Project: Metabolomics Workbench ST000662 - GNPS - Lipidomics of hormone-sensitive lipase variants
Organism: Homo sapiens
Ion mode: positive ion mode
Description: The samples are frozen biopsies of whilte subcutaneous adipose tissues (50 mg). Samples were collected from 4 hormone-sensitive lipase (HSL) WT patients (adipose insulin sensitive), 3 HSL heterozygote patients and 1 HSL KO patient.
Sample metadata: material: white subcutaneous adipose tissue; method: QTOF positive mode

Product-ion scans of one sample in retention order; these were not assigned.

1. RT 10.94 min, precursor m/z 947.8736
# ProductMz|rel_int
59.0648|152
247.2411|8
265.2521|21
293.2848|7
339.2874|12
369.3361|8
575.5005|24
576.5067|12
577.5172|52
578.5212|19
601.5199|9
602.5207|22
603.5309|118
604.5361|32
605.5458|98
618.5532|9
619.5563|8
631.5620|103
632.5700|12
633.5774|121
634.5806|6
634.6407|8
635.5983|20
646.5842|14
647.5935|42
648.5979|76
649.6040|19
650.6102|23
659.5942|44
661.6100|14
673.6118|15
674.6130|30
896.7380|9
932.8661|8
944.8670|13
947.8732|1000

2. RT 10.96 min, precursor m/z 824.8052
# ProductMz|rel_int
523.4700|201
524.4738|68
525.4774|71
549.4835|27
550.4890|84
551.5018|1000
565.5524|47
578.5218|47
579.5290|203

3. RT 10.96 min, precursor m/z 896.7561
# ProductMz|rel_int
277.2181|11
467.3732|17
505.3905|9
551.5040|79
566.5181|34
567.5229|32
575.5035|57
577.5148|12
580.5370|9
581.5421|15
589.4822|88
593.5482|51
594.5522|179
595.5541|222
597.4871|45
599.5015|167
601.5148|64
605.4785|13
606.5527|14
607.5636|24
608.5676|74
609.5709|70
612.5626|15
614.4844|19
614.5765|10
616.4971|11
622.5847|22
623.5017|20
623.5860|37
636.5988|9
637.6036|18
721.5967|25
845.7153|38
861.7106|9
879.7408|67
896.7627|1000

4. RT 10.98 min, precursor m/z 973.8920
# ProductMz|rel_int
59.0645|112
601.5187|27
602.5197|38
603.5325|33
604.5356|53
671.5985|5
672.5998|9
673.6113|59
674.6147|140
675.6281|25
676.6307|49
956.8750|22
970.8075|10
973.8909|1000

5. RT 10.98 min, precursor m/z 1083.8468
# ProductMz|rel_int
116.9687|37
195.0356|702
601.5106|14
674.6112|30
827.7747|27
937.8194|25
938.8295|15
1067.0145|26
1083.8463|1000

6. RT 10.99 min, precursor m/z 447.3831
# ProductMz|rel_int
69.0744|129
71.0885|136
83.0875|149
85.1024|149
137.0596|240
138.0652|174
139.0759|355
140.0784|234
141.0819|147
149.0235|402
151.0768|161
164.1493|115
165.0908|283
166.0923|138
168.0749|117
177.0907|170
193.0850|136
195.0359|776
195.1246|148
207.1348|117
253.0888|273
290.2931|298
291.2963|212
308.3013|292
309.3069|504
371.0558|174
386.3394|135
387.3548|280
389.0674|154
401.3701|377
404.3650|203
405.3676|456
411.3531|152
418.3793|121
419.3805|1000
429.3646|947

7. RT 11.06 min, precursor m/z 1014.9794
# ProductMz|rel_int
266.2842|9
476.4761|7
494.4929|11
502.4943|8
504.5112|22
520.5062|11
522.5226|33
540.5303|10
548.5375|7
730.7053|14
732.7200|157
750.7298|24
758.7357|318
760.7509|120
776.7461|43
778.7655|14
786.7675|137
804.7805|17
814.8015|10
1014.9742|1000

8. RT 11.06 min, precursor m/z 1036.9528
# ProductMz|rel_int
577.5137|9
603.5310|5
631.5610|6
687.6254|8
689.6372|6
709.6113|8
713.6429|7
735.6204|8
737.6384|28
739.6558|13
758.7399|7
780.7164|18
951.8337|100
976.7666|7
978.8521|10
1014.8454|5
1019.8919|38
1033.6501|6
1036.9475|1000

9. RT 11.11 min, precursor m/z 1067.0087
# ProductMz|rel_int
266.2846|8
502.4969|10
504.5121|22
520.5096|9
522.5237|35
540.5347|11
546.5217|11
548.5395|10
760.7543|11
782.7373|26
784.7525|376
786.7673|259
788.7832|10
802.7625|57
804.7773|28
810.7675|114
812.7852|25
828.7803|21
989.8453|29
1067.0076|1000

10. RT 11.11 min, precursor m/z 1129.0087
# ProductMz|rel_int
261.2221|16
547.4743|23
549.4871|26
551.5003|22
573.4850|123
575.5012|123
577.5161|130
599.5015|98
601.5174|73
603.5308|62
605.5500|10
784.7526|22
786.7668|18
827.7109|18
829.7244|88
837.7308|29
855.7417|436
857.7584|25
883.7745|36
1111.9784|20
1129.0070|1000

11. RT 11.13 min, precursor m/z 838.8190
# ProductMz|rel_int
236.2378|23
262.2526|174
264.2680|30
537.4841|134
537.5190|76
538.4879|54
539.4919|60
551.4995|299
556.5417|62
558.5591|57
564.5042|52
565.5520|1000
578.5195|34
579.5302|112
584.5738|70
593.5474|41
593.5850|142
626.9919|25
821.7927|84

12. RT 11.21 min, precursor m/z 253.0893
# ProductMz|rel_int
59.0646|515
88.9376|35
114.9531|35
116.9688|984
134.9787|85
152.9887|34
195.0363|1000
253.0895|109

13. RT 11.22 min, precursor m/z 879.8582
# ProductMz|rel_int
552.5065|23
577.5176|457
578.5216|932
579.5305|599
580.5353|920
592.5734|25
597.4847|37
599.5013|22
604.5373|70
605.5468|525
606.5523|1000
623.4977|35
862.8090|57
877.0176|37

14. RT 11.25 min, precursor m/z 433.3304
# ProductMz|rel_int
57.0754|192
71.0884|320
84.0921|30
85.1026|260
99.1183|51
116.9687|185
127.1495|161
134.9782|34
138.0683|43
139.0729|86
141.1624|130
149.0236|1000
151.0977|54
152.0797|27
166.0627|46
167.0708|130
168.0751|38
181.0919|39
195.0374|454
196.0409|214
197.0401|223
208.1106|32
209.1120|53
237.0820|219
238.0873|298
238.9994|490
239.0893|336
275.1646|237
289.1750|69
289.1831|163
293.1754|107
307.1936|84
350.2181|69
372.2296|28
387.3417|43
415.3445|75

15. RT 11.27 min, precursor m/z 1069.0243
# ProductMz|rel_int
504.5131|33
522.5231|51
540.5341|16
548.5385|19
784.7532|59
786.7684|609
788.7825|52
804.7805|94
812.7835|138
814.8026|17
830.7938|22
1069.0234|1000

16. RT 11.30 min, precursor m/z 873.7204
# ProductMz|rel_int
263.2372|28
523.4733|28
551.5013|21
573.4880|166
574.4888|330
575.5026|535
576.5060|1000
577.5175|75
578.5199|133
599.5023|278
600.5063|663
601.5174|106
602.5212|251
838.7372|52
856.7446|452
870.9835|21

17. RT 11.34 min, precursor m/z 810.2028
# ProductMz|rel_int
523.4686|44
537.4856|202
551.5015|84
565.5238|37
616.1751|1000
810.2051|893

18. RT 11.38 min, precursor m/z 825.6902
# ProductMz|rel_int
523.4716|90
524.4748|163
525.4762|23
551.5032|508
552.5073|1000
579.5319|72
580.5370|142

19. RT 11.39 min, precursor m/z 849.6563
# ProductMz|rel_int
547.4741|29
548.4751|39
549.4875|338
550.4911|605
551.5031|222
552.5062|420
575.5032|481
576.5067|1000
577.5179|127
578.5219|270
603.5333|87
604.5367|231
832.7470|50
849.6473|30

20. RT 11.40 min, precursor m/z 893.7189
# ProductMz|rel_int
59.0642|14
262.2532|90
263.2574|33
264.2675|11
550.4954|12
563.5429|9
564.5423|11
577.5184|20
578.5238|30
579.5290|11
591.5389|43
591.5679|31
592.5374|79
592.5717|87
593.5859|195
594.5896|317
605.5471|57
606.5521|90
608.5677|15
610.5920|12
611.4738|11
611.5945|34
612.6063|42
613.6121|75
619.6003|78
620.6044|151
621.6173|29
622.6219|52
634.5820|11
637.4799|12
647.6267|31
648.6371|66
650.6464|13
876.8456|90
890.8845|10
893.7198|1000

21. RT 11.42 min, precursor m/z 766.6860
# ProductMz|rel_int
184.0732|12
211.2074|14
291.2340|9
428.3618|13
465.3892|20
467.4089|280
493.3864|19
493.4231|240
495.4381|125
520.4485|15
521.4562|336
523.4734|53
535.4648|8
549.4863|295
551.5005|30
577.5184|93
579.5376|11
625.5213|17
706.4975|17
749.5114|11
749.6488|10
766.6887|1000

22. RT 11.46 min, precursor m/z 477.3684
# ProductMz|rel_int
59.0649|886
88.9429|73
112.9345|21
114.9575|104
116.9684|342
134.0903|23
155.0716|24
195.0372|542
283.1113|66
357.1086|110
394.2239|232
419.2359|120
460.2911|355
477.3730|1000

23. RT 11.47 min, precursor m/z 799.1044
# ProductMz|rel_int
217.0181|564
393.0359|29
411.0473|1000
523.4707|26
524.4748|86
525.4801|100
552.5056|34
553.5116|45
587.0618|41
605.0742|281
799.1019|160

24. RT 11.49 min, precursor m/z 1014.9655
# ProductMz|rel_int
263.2370|26
601.5181|675
603.5332|134
629.5491|361
631.5652|38
657.5807|33
659.5963|35
687.6281|262
689.6439|148
713.6441|33
715.6580|1000
717.6744|843
979.9044|26
997.9141|175
1011.7142|22

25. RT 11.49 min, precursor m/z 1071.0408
# ProductMz|rel_int
504.5140|16
522.5228|22
532.5447|8
540.5359|11
548.5382|6
550.5513|14
601.5153|18
629.5539|11
687.6271|7
689.6406|8
690.6527|5
715.6547|27
717.6721|24
730.7057|7
758.7317|7
760.7533|11
786.7687|173
788.7829|234
804.7792|27
806.7955|34
814.7976|151
816.8116|16
832.8083|16
842.8370|25
870.8591|20
1071.0382|1000

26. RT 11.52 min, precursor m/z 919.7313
# ProductMz|rel_int
59.0641|45
240.2751|8
537.4899|17
551.5005|11
552.5064|19
563.5085|9
577.5173|75
578.5212|89
579.5326|8
589.5688|8
591.5365|10
592.5292|10
603.5337|15
604.5360|24
605.5514|32
606.5530|44
617.5420|13
618.5535|17
619.5607|16
619.5937|10
620.5698|46
620.6049|15
621.6203|8
622.6013|8
622.6266|13
633.5778|34
634.5859|51
636.5988|12
637.4849|8
646.6048|14
661.6119|49
662.6161|118
674.6747|8
859.6075|11
859.7026|9
919.7225|1000

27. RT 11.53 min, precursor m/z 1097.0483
# ProductMz|rel_int
532.5469|7
550.5536|11
560.5812|6
578.5903|7
756.7219|14
784.7534|17
786.7692|25
804.7794|7
812.7829|57
814.7998|244
816.8144|73
830.8022|10
832.8121|33
834.8245|6
840.8177|108
842.8287|42
858.8228|11
860.8436|7
868.8436|45
896.8831|6
1097.0565|1000

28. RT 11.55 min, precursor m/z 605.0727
# ProductMz|rel_int
217.0178|1000
265.2535|47
267.2677|35
411.0452|844
605.0721|120

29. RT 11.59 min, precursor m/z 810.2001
# ProductMz|rel_int
523.4692|60
537.4862|248
551.5022|89
565.5161|58
616.1747|1000
810.2042|935

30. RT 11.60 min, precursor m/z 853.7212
# ProductMz|rel_int
551.5024|64
552.5059|129
553.5090|27
554.5113|24
571.4678|6
573.4863|5
575.5074|5
577.5168|7
578.5186|29
579.5306|129
580.5364|223
597.4873|11
607.5605|7
608.5671|17
851.0012|5
853.7261|1000

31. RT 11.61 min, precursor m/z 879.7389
# ProductMz|rel_int
552.5051|7
575.5029|7
577.5179|123
578.5215|231
579.5311|139
580.5359|215
597.4838|16
599.4993|10
601.5175|6
603.5345|7
604.5348|25
605.5472|122
606.5519|237
623.5002|14
862.7906|11
876.9417|7
877.0051|11
877.7226|6
879.7433|1000

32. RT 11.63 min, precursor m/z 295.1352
# ProductMz|rel_int
114.9536|26
116.9687|657
134.9791|80
152.9896|24
195.0361|1000
237.0831|968
295.1368|33

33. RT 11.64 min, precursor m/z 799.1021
# ProductMz|rel_int
217.0179|542
393.0348|24
411.0469|1000
524.4722|36
525.4771|40
553.5106|20
587.0630|54
605.0744|345
799.1030|166

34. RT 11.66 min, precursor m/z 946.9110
# ProductMz|rel_int
575.5024|33
577.5170|44
589.5521|55
603.5334|96
645.6180|37
647.6328|1000
649.6458|177
673.6477|202
675.6638|116
929.8884|128
946.9100|820

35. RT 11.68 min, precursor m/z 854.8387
# ProductMz|rel_int
236.2375|64
250.2530|71
262.2533|374
264.2674|67
551.5033|179
552.5068|551
553.5106|585
554.5125|47
572.4720|42
572.5723|137
576.5040|52
579.5309|276
580.5370|804
581.5402|1000
598.4884|109
598.5908|393
600.6039|60
608.5690|44
609.5717|59
852.0421|52
852.1270|39

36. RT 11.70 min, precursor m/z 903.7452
# ProductMz|rel_int
601.5163|83
602.5203|178
603.5328|549
604.5364|1000
605.5468|88
606.5510|156
630.5523|22
886.7877|94

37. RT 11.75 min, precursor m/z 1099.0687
# ProductMz|rel_int
560.5750|11
578.5867|12
588.6063|9
596.5965|8
606.6169|14
758.7384|27
776.7494|6
786.7680|26
788.7870|7
814.8013|41
816.8161|181
832.8224|5
834.8286|28
842.8280|191
844.8484|52
860.8411|19
862.8605|6
870.8620|80
888.8756|8
898.8936|17
1095.5852|5
1099.0707|1000

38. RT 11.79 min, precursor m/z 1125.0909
# ProductMz|rel_int
578.5805|6
586.5880|8
588.6038|10
606.6179|21
624.6305|6
756.7244|6
784.7564|30
802.7638|6
812.7851|12
814.8015|6
840.8143|34
842.8293|228
844.8470|99
860.8438|25
862.8555|16
868.8469|170
870.8637|70
886.8568|15
888.8757|6
896.8751|19
1121.5308|5
1125.0861|1000

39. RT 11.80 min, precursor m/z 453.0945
# ProductMz|rel_int
187.0363|33
217.0177|302
259.0648|1000
453.0954|248

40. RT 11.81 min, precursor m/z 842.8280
# ProductMz|rel_int
236.2371|41
262.2539|9
263.2560|8
264.2686|129
545.4566|20
547.4700|15
558.5614|10
586.5895|169
597.4857|9
614.6212|36
825.7090|39
840.0547|10
842.8287|1000
